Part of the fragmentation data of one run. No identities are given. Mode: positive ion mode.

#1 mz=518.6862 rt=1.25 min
|m/z|I|
|:---|:---|
|74.0988|24|
|184.0677|95|
|421.3566|57|
|459.2447|100|
|483.2993|21|
|500.3212|42|
|500.3701|21|

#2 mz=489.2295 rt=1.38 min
|m/z|I|
|:---|:---|
|59.0655|28|
|59.0888|4|
|431.1523|3|
|489.2286|100|

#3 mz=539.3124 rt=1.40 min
|m/z|I|
|:---|:---|
|104.1107|5|
|161.1296|4|
|203.1425|6|
|224.0725|2|
|279.2346|4|
|282.0624|7|
|343.2713|6|
|371.2828|6|
|466.1270|5|
|498.2555|17|
|502.3468|5|
|503.4256|29|
|521.4269|24|
|522.3946|8|
|522.4349|10|
|539.3146|100|

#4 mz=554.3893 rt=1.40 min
|m/z|I|
|:---|:---|
|184.0724|49|
|496.3401|100|
|554.3930|15|

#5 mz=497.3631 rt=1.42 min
|m/z|I|
|:---|:---|
|124.9999|6|
|184.0731|100|
|185.0763|30|
|479.3341|10|

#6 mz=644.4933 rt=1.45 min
|m/z|I|
|:---|:---|
|89.0597|2|
|104.1067|1|
|133.0853|5|
|177.1112|4|
|265.1649|1|
|309.1904|1|
|345.2111|2|
|371.2336|1|
|415.2497|1|
|437.2015|6|
|459.2822|20|
|518.3285|1|
|528.2759|1|
|540.2908|2|
|540.3147|2|
|546.3512|1|
|584.2964|3|
|627.4622|1|
|627.4857|1|
|644.4947|100|

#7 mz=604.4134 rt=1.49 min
|m/z|I|
|:---|:---|
|184.0715|12|
|528.3405|6|
|546.3534|100|
|604.4172|18|

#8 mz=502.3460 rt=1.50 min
|m/z|I|
|:---|:---|
|104.1058|4|
|131.0056|1|
|133.0876|1|
|189.1615|2|
|313.2789|4|
|319.2925|2|
|359.2304|1|
|361.2891|2|
|399.2513|3|
|443.2746|24|
|484.2963|2|
|485.3466|11|
|502.3531|100|

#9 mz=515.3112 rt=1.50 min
|m/z|I|
|:---|:---|
|104.1068|9|
|136.9297|1|
|162.9544|2|
|184.0772|1|
|192.9523|2|
|218.9736|2|
|257.2440|2|
|296.0637|1|
|313.2751|6|
|419.1909|5|
|419.2455|1|
|431.1855|12|
|434.4119|2|
|478.2570|6|
|478.3294|16|
|485.7697|5|
|485.7906|2|
|511.1497|1|
|515.3124|100|

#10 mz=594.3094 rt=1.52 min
|m/z|I|
|:---|:---|
|104.1088|4|
|162.9498|4|
|236.9849|1|
|282.0423|1|
|419.1935|3|
|431.1799|3|
|431.1982|1|
|475.2067|2|
|475.2296|2|
|478.2647|14|
|482.7393|1|
|534.2891|16|
|534.3174|1|
|594.3087|100|

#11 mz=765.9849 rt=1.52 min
|m/z|I|
|:---|:---|
|459.2485|19|
|518.3229|100|
|765.9939|36|

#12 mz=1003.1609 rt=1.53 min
|m/z|I|
|:---|:---|
|184.0722|2|
|478.3288|2|
|496.3451|15|
|497.3432|5|
|510.3618|2|
|518.3242|7|
|519.3072|2|
|754.9884|3|
|755.4872|1|
|910.5027|1|
|991.6771|25|
|992.6464|5|
|992.6804|14|
|1003.1605|100|

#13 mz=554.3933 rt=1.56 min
|m/z|I|
|:---|:---|
|184.0742|15|
|478.3319|8|
|496.3411|100|
|554.3941|11|

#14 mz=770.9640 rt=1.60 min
|m/z|I|
|:---|:---|
|104.1077|7|
|184.0727|8|
|254.1055|1|
|360.9922|1|
|478.3327|7|
|478.3509|3|
|479.3448|1|
|496.3406|17|
|497.3473|7|
|518.3103|1|
|518.3301|3|
|520.3124|1|
|549.2605|4|
|629.2298|2|
|770.9717|100|

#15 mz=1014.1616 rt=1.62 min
|m/z|I|
|:---|:---|
|459.2488|36|
|518.3221|100|
|519.3276|10|
|1014.1562|28|

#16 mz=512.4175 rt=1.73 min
|m/z|I|
|:---|:---|
|89.0623|5|
|133.0850|9|
|159.1177|4|
|177.1128|4|
|184.0733|86|
|185.0777|30|
|186.0775|30|
|258.1095|4|
|327.2023|34|
|431.3935|5|
|441.3696|8|
|459.3790|11|
|477.3921|5|
|477.4104|4|
|494.3356|9|
|495.4000|40|
|512.4158|100|

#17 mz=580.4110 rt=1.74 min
|m/z|I|
|:---|:---|
|184.0726|12|
|504.3451|6|
|522.3557|100|
|580.4113|11|

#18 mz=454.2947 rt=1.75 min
|m/z|I|
|:---|:---|
|313.2715|100|
|393.2306|4|
|436.2802|29|
|454.2897|85|

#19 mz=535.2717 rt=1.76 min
|m/z|I|
|:---|:---|
|59.0616|20|
|59.0702|5|
|104.1066|3|
|535.2646|100|

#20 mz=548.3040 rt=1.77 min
|m/z|I|
|:---|:---|
|86.0934|2|
|184.0724|56|
|489.2330|12|
|531.1800|27|
|548.3107|100|

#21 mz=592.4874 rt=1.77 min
|m/z|I|
|:---|:---|
|102.1285|10|
|277.2100|16|
|279.2337|54|
|413.2068|4|
|473.2639|30|
|532.3401|18|
|532.3553|20|
|539.4564|18|
|547.2532|31|
|557.4578|100|
|575.4698|8|

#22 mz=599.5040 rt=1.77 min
|m/z|I|
|:---|:---|
|59.0626|6|
|319.1946|100|

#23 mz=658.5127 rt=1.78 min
|m/z|I|
|:---|:---|
|133.0854|5|
|177.1115|3|
|221.1384|2|
|309.1891|1|
|319.1952|1|
|371.2336|1|
|415.2578|1|
|459.2822|23|
|475.3048|2|
|599.2985|4|
|600.3647|3|
|641.4780|3|
|658.5102|100|

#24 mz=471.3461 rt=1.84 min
|m/z|I|
|:---|:---|
|119.0884|4|
|471.3460|100|

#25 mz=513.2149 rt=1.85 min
|m/z|I|
|:---|:---|
|457.1505|100|
|457.1834|5|
|513.2166|32|

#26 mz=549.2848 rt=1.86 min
|m/z|I|
|:---|:---|
|59.0632|11|
|86.0987|1|
|104.1075|6|
|119.0868|1|
|124.9977|1|
|184.0753|10|
|185.0771|4|
|435.1568|3|
|489.2328|2|
|490.2399|17|
|490.2651|2|
|531.3626|7|
|531.3862|2|
|532.2595|1|
|532.2906|8|
|549.2883|100|

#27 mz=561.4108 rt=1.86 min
|m/z|I|
|:---|:---|
|86.1014|1|
|104.1080|6|
|281.1648|4|
|319.1874|4|
|337.2275|9|
|451.1759|4|
|502.2462|10|
|561.4121|100|

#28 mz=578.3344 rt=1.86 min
|m/z|I|
|:---|:---|
|88.1108|15|
|88.1196|3|
|104.1101|10|
|393.0912|28|
|457.1966|26|
|518.2446|11|
|578.3311|100|

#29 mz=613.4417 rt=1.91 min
|m/z|I|
|:---|:---|
|104.1066|3|
|137.0990|3|
|553.2874|5|
|578.4890|39|
|596.2764|3|
|596.5098|8|
|613.4442|100|

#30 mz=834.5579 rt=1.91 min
|m/z|I|
|:---|:---|
|104.1090|5|
|451.2193|20|
|473.2643|12|
|532.3403|62|
|554.3248|6|
|834.5577|100|

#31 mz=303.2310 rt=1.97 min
|m/z|I|
|:---|:---|
|67.0581|37|
|79.0598|40|
|91.0533|93|
|105.0687|100|
|117.0718|97|
|119.0948|33|
|145.1089|72|
|189.1629|62|
|197.1311|84|
|267.2164|98|

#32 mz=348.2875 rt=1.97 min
|m/z|I|
|:---|:---|
|98.9869|43|
|119.0894|10|
|176.9950|20|
|189.1687|4|
|252.9912|10|
|330.9982|100|
|348.2894|41|

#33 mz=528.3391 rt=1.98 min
|m/z|I|
|:---|:---|
|89.0581|6|
|104.1103|7|
|161.0242|9|
|327.2084|16|
|328.2048|28|
|328.2227|8|
|329.2111|55|
|454.1239|19|
|455.1366|29|
|469.2660|27|
|472.1040|19|
|511.1924|99|
|528.3441|100|

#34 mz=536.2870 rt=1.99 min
|m/z|I|
|:---|:---|
|125.0009|8|
|184.0715|10|
|229.0044|6|
|281.0513|36|
|379.0980|10|
|434.1684|11|
|435.1657|100|
|439.1537|9|
|476.2392|16|
|483.3792|5|
|491.2336|5|
|495.0794|11|
|501.3912|14|
|503.1024|7|
|518.3506|19|
|519.1295|7|
|519.3980|9|
|536.2861|28|

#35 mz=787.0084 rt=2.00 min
|m/z|I|
|:---|:---|
|473.2712|42|
|510.3413|7|
|532.3329|100|
|787.0040|95|

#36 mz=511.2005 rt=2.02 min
|m/z|I|
|:---|:---|
|104.1088|14|
|105.1090|5|
|124.9982|5|
|184.0726|82|
|185.0758|16|
|258.1103|4|
|455.1352|79|
|492.3487|20|
|493.3504|36|
|511.2031|100|

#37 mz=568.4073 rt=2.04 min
|m/z|I|
|:---|:---|
|59.0625|9|
|104.1062|6|
|184.0725|19|
|467.1843|10|
|509.1784|5|
|509.2479|6|
|510.3563|100|
|533.4580|10|
|551.2419|14|
|568.4084|25|

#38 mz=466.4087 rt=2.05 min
|m/z|I|
|:---|:---|
|95.0896|7|
|149.1330|7|
|189.1630|10|
|239.1490|11|
|259.0119|5|
|279.2316|26|
|319.2743|7|
|389.3414|23|
|395.3422|7|
|403.3594|100|
|413.3448|48|
|431.3527|80|
|449.3625|52|

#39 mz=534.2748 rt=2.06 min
|m/z|I|
|:---|:---|
|244.9958|5|
|279.1140|5|
|321.0310|7|
|335.1783|5|
|377.0971|15|
|433.1548|100|
|478.2163|7|
|489.2142|5|
|534.2752|51|

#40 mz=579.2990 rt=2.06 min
|m/z|I|
|:---|:---|
|88.1180|20|
|120.0954|17|
|465.1659|34|
|523.3658|12|
|534.2785|72|
|579.2911|100|

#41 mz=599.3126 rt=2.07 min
|m/z|I|
|:---|:---|
|69.0465|11|
|111.0952|2|
|119.0835|11|
|119.0914|2|
|133.0605|4|
|133.0713|3|
|184.0811|4|
|217.1599|4|
|219.1763|20|
|235.1412|3|
|263.1203|4|
|397.1990|6|
|411.1850|11|
|455.1296|4|
|470.2465|14|
|531.2721|41|
|531.2922|21|
|531.3168|3|
|538.9577|3|
|599.3117|100|

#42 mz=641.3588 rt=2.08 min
|m/z|I|
|:---|:---|
|111.0918|92|
|153.1369|4|
|577.4854|24|
|641.3525|100|

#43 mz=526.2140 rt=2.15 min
|m/z|I|
|:---|:---|
|184.0749|12|
|223.0525|7|
|279.1135|4|
|321.0252|5|
|397.0577|5|
|453.1222|17|
|509.1856|100|

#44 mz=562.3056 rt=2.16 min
|m/z|I|
|:---|:---|
|74.1002|11|
|119.0877|5|
|162.9582|27|
|503.2495|71|
|503.2679|100|

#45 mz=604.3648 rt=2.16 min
|m/z|I|
|:---|:---|
|74.0979|9|
|119.0885|4|
|341.3063|2|
|487.2795|21|
|531.2770|12|
|546.3394|20|
|546.3611|29|
|604.3660|100|

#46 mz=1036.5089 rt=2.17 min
|m/z|I|
|:---|:---|
|531.2769|100|
|546.3519|7|
|548.2890|57|
|548.3222|7|
|1036.5162|57|

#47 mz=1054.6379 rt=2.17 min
|m/z|I|
|:---|:---|
|184.0742|11|
|524.3737|100|
|546.3540|5|

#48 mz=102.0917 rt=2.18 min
|m/z|I|
|:---|:---|
|58.0688|7|
|60.0481|100|
|60.0822|7|
|74.0968|6|
|102.0932|99|

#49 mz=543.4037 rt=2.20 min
|m/z|I|
|:---|:---|
|240.1115|4|
|341.3139|2|
|484.2486|1|
|506.2732|2|
|525.3869|5|
|543.4001|100|

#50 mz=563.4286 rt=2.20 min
|m/z|I|
|:---|:---|
|59.0626|1|
|86.0980|1|
|162.9545|2|
|283.1905|6|
|339.2473|7|
|342.3002|1|
|503.2402|1|
|504.2505|16|
|545.4238|2|
|546.2558|1|
|563.4258|100|

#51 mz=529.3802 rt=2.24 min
|m/z|I|
|:---|:---|
|113.1051|7|
|160.0118|3|
|416.0420|9|
|417.1461|9|
|417.1793|2|
|470.2963|57|
|493.3882|3|
|511.4244|5|
|529.3775|100|

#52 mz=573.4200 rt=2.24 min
|m/z|I|
|:---|:---|
|453.1828|41|
|513.3231|10|
|513.3464|6|
|555.3316|6|
|555.4413|23|
|573.4183|100|

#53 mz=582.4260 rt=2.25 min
|m/z|I|
|:---|:---|
|184.0730|13|
|506.3602|6|
|524.3716|100|
|582.4261|13|

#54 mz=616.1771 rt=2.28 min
|m/z|I|
|:---|:---|
|497.1377|3|
|557.1660|13|
|616.1812|100|

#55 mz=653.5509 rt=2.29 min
|m/z|I|
|:---|:---|
|59.0648|10|
|123.0924|8|
|123.0991|1|
|184.0646|1|
|184.0739|5|
|186.0832|1|
|295.1898|1|
|296.1922|2|
|524.3823|12|
|525.3859|14|
|546.3340|1|
|546.3707|5|
|580.2378|1|
|593.3904|3|
|653.5457|100|

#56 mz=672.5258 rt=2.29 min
|m/z|I|
|:---|:---|
|89.0611|2|
|133.0874|5|
|177.1110|2|
|184.0736|8|
|459.2811|18|
|465.2376|25|
|467.3726|1|
|489.3521|10|
|546.3422|3|
|552.4242|2|
|568.3369|9|
|568.3570|1|
|613.3548|16|
|655.3276|1|
|655.4969|5|
|672.5328|100|

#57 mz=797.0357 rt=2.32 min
|m/z|I|
|:---|:---|
|184.0719|8|
|487.2858|17|
|506.3616|11|
|524.3731|79|
|546.3536|100|
|797.0420|32|

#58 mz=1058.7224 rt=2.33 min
|m/z|I|
|:---|:---|
|487.2833|1|
|524.3701|12|
|538.3835|2|
|546.3531|9|
|797.0464|2|
|1047.7402|34|
|1058.7216|100|

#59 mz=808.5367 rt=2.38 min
|m/z|I|
|:---|:---|
|487.2810|29|
|488.2827|9|
|546.3542|100|
|547.3577|37|

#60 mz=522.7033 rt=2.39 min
|m/z|I|
|:---|:---|
|88.1139|16|
|104.1074|42|
|166.0664|6|
|177.1670|9|
|184.0704|82|
|341.2937|16|
|350.3142|8|
|359.1728|12|
|364.3214|12|
|393.3066|9|
|459.2388|30|
|468.3864|14|
|469.3888|14|
|486.3974|34|
|487.4038|14|
|487.4288|14|
|491.7885|29|
|500.8155|14|
|504.4007|100|
|504.4275|5|
|505.4344|29|

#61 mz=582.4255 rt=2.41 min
|m/z|I|
|:---|:---|
|184.0736|11|
|506.3615|6|
|524.3724|100|
|582.4252|11|

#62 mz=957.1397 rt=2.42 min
|m/z|I|
|:---|:---|
|104.1104|11|
|487.3135|6|
|546.3588|65|
|616.1713|6|
|617.1757|27|
|816.0282|3|
|957.1466|100|

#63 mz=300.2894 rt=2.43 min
|m/z|I|
|:---|:---|
|89.0618|4|
|102.0936|2|
|130.9400|4|
|131.9388|3|
|133.0841|1|
|133.0912|1|
|149.0969|3|
|180.9795|5|
|187.0001|2|
|188.0023|2|
|244.0597|2|
|247.2362|2|
|247.2456|1|
|265.1725|2|
|283.1726|11|
|283.2272|2|
|283.2605|3|
|300.2933|100|

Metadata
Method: positive ion mode
Run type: pooled QC
Data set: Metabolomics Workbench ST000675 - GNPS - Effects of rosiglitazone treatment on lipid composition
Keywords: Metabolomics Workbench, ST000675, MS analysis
